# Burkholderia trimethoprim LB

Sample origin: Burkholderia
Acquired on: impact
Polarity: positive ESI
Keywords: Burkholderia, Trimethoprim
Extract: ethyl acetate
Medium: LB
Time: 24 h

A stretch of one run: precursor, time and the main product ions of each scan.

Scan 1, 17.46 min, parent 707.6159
<peaks>
365.3022(100.0);
366.3062(20.8);
162.0764(6.7);
180.0855(5.2);
115.0863(4.0)
</peaks>

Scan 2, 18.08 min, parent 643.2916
<peaks>
643.2930(100.0);
215.0708(11.3);
289.1451(4.9);
187.0761(4.9);
233.0797(3.9);
391.2113(3.7);
317.1428(3.4);
567.3555(3.1);
465.2839(2.9);
503.4462(2.7)
</peaks>

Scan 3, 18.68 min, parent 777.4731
<peaks>
777.4756(100.0);
219.1735(5.5);
721.4141(5.0)
</peaks>

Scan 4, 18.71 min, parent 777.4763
<peaks>
777.4752(100.0);
721.4120(6.5);
723.4242(4.3)
</peaks>

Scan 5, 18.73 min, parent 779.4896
<peaks>
779.4908(100.0);
777.4761(27.1);
723.4275(5.5)
</peaks>

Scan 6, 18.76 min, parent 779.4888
<peaks>
779.4904(100.0);
777.4739(21.6);
723.4293(4.2);
724.4336(1.6)
</peaks>

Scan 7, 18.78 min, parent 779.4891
<peaks>
779.4902(100.0);
777.4746(33.3);
723.4263(4.6);
721.4161(2.1)
</peaks>

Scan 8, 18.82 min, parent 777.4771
<peaks>
777.4745(100.0);
721.4154(5.5)
</peaks>

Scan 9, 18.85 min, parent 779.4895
<peaks>
779.4899(100.0);
777.4743(47.7);
721.4158(3.8);
723.4238(3.6)
</peaks>

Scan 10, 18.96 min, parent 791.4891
<peaks>
791.4911(100.0);
735.4304(4.9)
</peaks>

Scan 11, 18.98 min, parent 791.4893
<peaks>
791.4907(100.0);
735.4311(5.7);
736.4326(2.0)
</peaks>

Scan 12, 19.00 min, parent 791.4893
<peaks>
791.4905(100.0);
735.4279(5.3);
736.4319(1.8);
661.3557(0.9);
679.3657(0.8)
</peaks>

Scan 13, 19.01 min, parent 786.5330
<peaks>
695.4356(100.0);
333.0969(70.9);
389.1600(45.6);
315.0864(44.8);
696.4415(38.2);
287.0912(34.3);
445.2216(25.1);
343.1542(20.2);
351.1073(19.2);
565.2999(15.2);
371.1507(15.1);
735.4299(13.4);
379.1035(13.3);
289.1067(13.0);
269.0816(12.5);
305.1028(12.4);
361.0912(12.2);
316.0883(9.9)
</peaks>

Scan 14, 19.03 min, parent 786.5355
<peaks>
695.4351(100.0);
333.0962(71.5);
315.0863(45.7);
696.4395(33.9);
389.1580(30.3);
287.0926(28.9);
351.1065(27.3);
445.2228(26.0);
343.1530(22.4);
371.1480(19.2);
269.0792(18.7);
334.1001(15.1);
379.1013(14.4);
565.3011(13.1);
305.1039(12.5);
289.1079(11.8);
316.0908(11.1);
317.1023(8.9)
</peaks>

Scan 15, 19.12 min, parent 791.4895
<peaks>
791.4914(100.0);
735.4313(4.7);
736.4335(1.9);
140.0684(1.3)
</peaks>

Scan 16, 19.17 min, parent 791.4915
<peaks>
791.4913(100.0);
735.4271(4.0);
140.0674(2.8)
</peaks>

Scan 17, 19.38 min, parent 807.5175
<peaks>
807.5215(100.0);
805.5065(41.0);
751.4581(4.8)
</peaks>

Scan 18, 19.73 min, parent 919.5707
<peaks>
919.5733(100.0);
863.5090(2.0)
</peaks>

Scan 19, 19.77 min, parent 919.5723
<peaks>
919.5750(100.0);
863.5092(2.0)
</peaks>

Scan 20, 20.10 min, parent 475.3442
<peaks>
193.0168(100.0);
475.3451(94.3);
249.0793(44.2);
150.9694(24.8);
136.9536(22.7);
209.0111(19.3);
166.9639(17.1);
194.0166(15.5);
267.0905(14.6);
211.0273(13.3);
283.0854(13.1);
152.9498(12.8);
305.1414(12.6);
265.0742(11.6);
207.0321(11.0);
250.0809(8.2);
227.0221(7.1);
195.0127(6.8)
</peaks>

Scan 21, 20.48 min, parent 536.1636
<peaks>
281.0505(100.0);
299.0618(53.7);
147.0649(52.2);
149.0447(37.6);
73.0463(30.7);
503.1068(26.7);
282.0514(25.2);
519.1368(15.8);
326.9645(15.1);
536.1670(15.1);
300.0611(13.3);
283.0486(13.1);
221.0840(12.9);
504.1054(10.1);
415.0363(9.7);
207.0315(8.5);
344.9753(8.1);
225.0422(7.7)
</peaks>

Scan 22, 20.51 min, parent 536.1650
<peaks>
281.0511(100.0);
299.0620(59.1);
147.0653(55.7);
149.0445(35.3);
73.0464(29.7);
503.1078(24.5);
282.0519(21.8);
519.1382(15.8);
326.9656(15.1);
221.0847(14.2);
536.1640(14.1);
300.0619(13.7);
283.0485(11.8);
344.9760(10.4);
504.1079(10.4);
207.0328(10.3);
415.0379(9.0);
223.0628(7.4)
</peaks>

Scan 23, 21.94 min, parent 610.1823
<peaks>
73.0464(100.0);
355.0703(99.8);
221.0842(79.7);
610.1838(68.5);
266.9986(57.5);
147.0649(49.8);
281.0519(45.8);
285.0092(42.9);
299.0625(37.4);
149.0449(31.4);
239.0951(28.3);
356.0704(26.3);
357.0676(18.5);
400.9854(18.2);
267.9993(14.1);
222.0857(13.7);
282.0524(13.7);
268.9972(11.5)
</peaks>

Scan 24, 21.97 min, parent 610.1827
<peaks>
355.0703(100.0);
73.0468(88.0);
610.1839(70.9);
221.0846(70.8);
266.9994(63.9);
281.0511(46.6);
147.0651(44.4);
285.0092(41.6);
149.0447(34.2);
299.0618(33.0);
356.0711(30.6);
239.0947(26.2);
357.0678(18.1);
222.0857(16.1);
400.9854(14.8);
282.0520(13.7);
207.0320(10.1);
267.9999(9.0)
</peaks>
